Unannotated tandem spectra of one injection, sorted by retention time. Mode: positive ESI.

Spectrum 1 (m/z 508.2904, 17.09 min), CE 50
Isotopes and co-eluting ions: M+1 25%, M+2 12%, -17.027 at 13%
58.065:801;70.065:392;153.127:295;168.069:783;225.127:999;225.209:280

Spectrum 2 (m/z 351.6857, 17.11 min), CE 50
60.536:453;66.875:419;70.065:999;73.210:446;82.036:437;83.676:391;94.749:452;123.660:450;128.863:433;228.424:786

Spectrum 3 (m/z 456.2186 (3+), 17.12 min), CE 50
154.707:259;166.633:268;175.204:296;228.402:572;228.433:999;309.264:286;410.251:266

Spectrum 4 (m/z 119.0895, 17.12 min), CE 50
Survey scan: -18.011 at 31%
68.288:351;73.084:999;103.054:394

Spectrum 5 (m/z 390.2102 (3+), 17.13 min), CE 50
152.844:185;228.416:999;305.748:237;496.130:249;992.543:256

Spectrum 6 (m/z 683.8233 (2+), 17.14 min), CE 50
218.967:170;228.427:999;257.574:161;315.660:156;379.444:164;485.744:327;517.743:218;518.242:188;573.290:201;929.329:177;1015.548:167;1353.433:160

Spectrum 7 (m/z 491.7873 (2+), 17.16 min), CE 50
110.071:510;176.118:283;197.128:215;228.427:999;263.706:123;272.223:134;369.220:145;411.764:182;412.270:144;425.762:137;472.399:125;552.599:137;784.041:137

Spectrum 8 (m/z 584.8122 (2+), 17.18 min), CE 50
135.159:336;228.414:999;254.934:407;342.557:366;345.753:381;354.197:379;418.820:348;594.005:433;891.900:390

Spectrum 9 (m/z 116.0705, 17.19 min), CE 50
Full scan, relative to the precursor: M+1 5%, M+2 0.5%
70.065:999;116.071:198

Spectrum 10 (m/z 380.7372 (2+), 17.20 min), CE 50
84.081:623;127.068:177;129.103:249;228.409:999;320.500:191;609.467:190;620.374:164

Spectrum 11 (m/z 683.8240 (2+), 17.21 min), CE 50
228.398:218;228.428:999;708.471:191;958.771:175;983.515:202

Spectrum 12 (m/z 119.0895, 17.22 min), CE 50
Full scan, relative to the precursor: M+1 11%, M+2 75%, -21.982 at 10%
42.897:377;44.125:432;44.646:405;50.324:398;73.084:999

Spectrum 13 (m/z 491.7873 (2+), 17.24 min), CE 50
110.072:651;176.118:182;197.129:342;217.583:181;228.418:999;333.315:216;369.217:285;410.761:219;411.768:268;465.186:197;534.112:221;606.610:244

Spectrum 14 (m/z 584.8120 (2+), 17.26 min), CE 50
154.434:189;228.399:403;228.430:999;249.580:200;712.569:219

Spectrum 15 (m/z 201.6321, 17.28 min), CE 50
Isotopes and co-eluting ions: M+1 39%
60.056:303;70.065:999;82.697:146

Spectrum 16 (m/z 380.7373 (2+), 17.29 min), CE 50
84.081:999;117.896:194;129.102:276;228.418:922;264.808:219;505.452:208

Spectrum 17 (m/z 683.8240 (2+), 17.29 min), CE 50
157.748:137;228.418:999;326.591:146;448.479:147

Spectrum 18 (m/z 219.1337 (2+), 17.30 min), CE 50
51.327:114;56.050:165;57.781:114;60.044:683;64.921:128;72.081:403;74.060:999;74.912:115;84.081:162;86.096:705;132.102:174;199.404:123;228.400:179;228.427:392;287.837:115

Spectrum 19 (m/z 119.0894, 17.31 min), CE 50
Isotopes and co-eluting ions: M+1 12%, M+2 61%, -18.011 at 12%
64.933:315;73.084:999;91.054:360;119.089:402

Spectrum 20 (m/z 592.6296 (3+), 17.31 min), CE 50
157.872:242;165.342:240;228.415:999;321.667:249;401.165:294;443.370:264;469.820:252;485.122:237;623.510:258

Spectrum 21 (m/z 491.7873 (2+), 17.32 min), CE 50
110.072:414;156.408:239;176.117:368;182.554:257;228.425:999;455.757:262;664.517:237;834.742:260

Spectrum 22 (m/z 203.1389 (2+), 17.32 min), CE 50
54.338:192;55.728:154;59.099:163;60.724:159;65.619:202;70.065:178;84.081:999;86.096:841;199.941:176;228.398:266;228.428:926

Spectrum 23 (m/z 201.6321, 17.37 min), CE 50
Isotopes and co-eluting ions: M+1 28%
63.672:240;70.065:999

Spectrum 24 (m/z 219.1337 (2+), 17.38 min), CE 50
52.349:170;52.840:139;54.934:134;56.050:215;60.044:645;72.081:544;74.060:999;79.991:139;84.081:570;85.123:125;86.096:599;106.360:145;162.498:190;228.401:249;228.427:343;321.813:131;361.912:161;414.462:139

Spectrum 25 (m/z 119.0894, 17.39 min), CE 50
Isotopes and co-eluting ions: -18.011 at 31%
66.534:377;73.084:999;80.529:350;84.736:385

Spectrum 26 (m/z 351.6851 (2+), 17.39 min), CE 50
86.060:417;140.487:280;163.026:254;182.951:301;222.158:296;228.411:999;250.874:316

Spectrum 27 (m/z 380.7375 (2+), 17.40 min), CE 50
84.081:999;85.932:226;129.102:325;161.410:246;228.419:522;241.129:277

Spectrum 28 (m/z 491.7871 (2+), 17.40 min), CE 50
110.072:85;136.394:66;144.409:70;196.542:80;228.408:999;228.440:248;265.729:65;502.343:68;942.978:84

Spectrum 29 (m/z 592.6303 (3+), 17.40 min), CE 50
228.415:999;343.156:213;371.539:259;567.078:263;1098.552:252;1393.959:261;1446.206:247

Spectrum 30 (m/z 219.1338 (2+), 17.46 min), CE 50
56.050:54;60.044:110;67.288:42;69.670:37;72.081:55;74.060:198;84.081:999;86.097:125;91.054:55;129.102:75;136.075:84;136.244:44;166.180:38;188.566:46;228.425:85;383.589:45

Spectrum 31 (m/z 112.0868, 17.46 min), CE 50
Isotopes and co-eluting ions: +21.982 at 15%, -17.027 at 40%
56.050:191;75.897:177;84.081:193;95.060:999;112.087:751

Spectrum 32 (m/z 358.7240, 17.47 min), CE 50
58.485:274;59.117:273;62.753:285;84.081:416;106.526:311;121.411:304;228.423:999;291.511:332

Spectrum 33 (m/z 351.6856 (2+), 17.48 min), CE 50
86.060:503;120.968:182;136.063:158;167.188:210;228.417:999;286.419:185;613.042:174

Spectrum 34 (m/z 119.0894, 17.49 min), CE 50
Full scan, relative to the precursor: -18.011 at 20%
56.058:548;63.061:321;73.084:999;116.128:355

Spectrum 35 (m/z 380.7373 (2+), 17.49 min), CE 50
84.080:999;84.136:255;115.323:239;171.500:263;228.398:419;228.429:631;352.185:207;524.699:201;568.417:216

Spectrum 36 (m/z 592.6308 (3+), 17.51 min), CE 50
203.880:120;228.397:521;228.430:999;365.698:108;390.707:129;518.835:115;1223.180:134

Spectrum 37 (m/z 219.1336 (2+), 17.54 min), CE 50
56.049:71;60.044:90;61.041:36;70.832:37;71.263:32;71.883:39;72.081:84;74.060:117;84.081:999;86.096:98;122.560:37;129.102:72;132.102:43;136.076:124;206.426:37;228.412:87;405.266:42

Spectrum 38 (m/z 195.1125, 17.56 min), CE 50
47.961:430;49.937:364;70.065:999;74.966:349;98.060:593;122.124:341;195.114:514

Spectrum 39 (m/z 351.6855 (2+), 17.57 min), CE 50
78.453:249;88.907:226;106.813:259;133.248:222;228.417:999

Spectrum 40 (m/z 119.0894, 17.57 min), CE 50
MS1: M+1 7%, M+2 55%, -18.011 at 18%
50.303:250;56.057:311;73.084:999;86.784:233

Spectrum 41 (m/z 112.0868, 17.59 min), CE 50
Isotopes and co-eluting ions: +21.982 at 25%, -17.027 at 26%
70.065:432;95.060:999;112.087:753

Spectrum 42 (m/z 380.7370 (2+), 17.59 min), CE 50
84.081:896;135.548:300;228.417:999;285.623:301;560.606:333

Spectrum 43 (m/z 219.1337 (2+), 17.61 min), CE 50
55.976:59;56.050:143;59.654:59;60.044:104;72.081:144;74.060:251;80.040:58;84.081:999;86.097:139;95.059:58;119.793:54;136.076:153;228.416:196;306.719:55;404.350:53

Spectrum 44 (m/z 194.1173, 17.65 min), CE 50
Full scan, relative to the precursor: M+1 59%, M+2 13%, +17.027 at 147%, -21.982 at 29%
48.506:262;51.815:281;58.065:394;92.749:255;135.044:999;194.116:275

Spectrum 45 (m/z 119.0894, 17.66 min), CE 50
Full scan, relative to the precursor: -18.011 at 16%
66.958:254;72.081:385;73.084:999;91.054:304

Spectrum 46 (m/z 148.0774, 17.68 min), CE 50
56.049:406;84.044:999;85.084:678;102.055:277

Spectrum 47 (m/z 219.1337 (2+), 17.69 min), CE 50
60.044:768;72.081:507;72.764:148;74.060:933;78.592:150;84.081:999;86.097:474;102.472:159;132.102:268;228.413:287

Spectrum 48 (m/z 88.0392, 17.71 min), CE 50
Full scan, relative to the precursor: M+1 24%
42.034:999;55.974:254;70.029:318;70.065:400

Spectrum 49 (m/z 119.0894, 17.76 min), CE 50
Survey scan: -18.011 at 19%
42.592:352;65.381:335;73.084:999;74.108:353;82.549:339;94.752:381

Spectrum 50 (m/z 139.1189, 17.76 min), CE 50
43.018:330;70.065:454;92.110:999

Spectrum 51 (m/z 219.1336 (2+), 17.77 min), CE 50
50.018:189;56.049:390;60.044:964;63.884:159;72.081:472;74.060:999;84.081:476;86.097:803;123.034:222;132.102:256;139.505:185;154.282:207;160.436:162;173.129:265;177.660:179;228.427:409;298.916:188;401.099:186

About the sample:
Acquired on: Thermo Orbitrap Exploris 240
Sample: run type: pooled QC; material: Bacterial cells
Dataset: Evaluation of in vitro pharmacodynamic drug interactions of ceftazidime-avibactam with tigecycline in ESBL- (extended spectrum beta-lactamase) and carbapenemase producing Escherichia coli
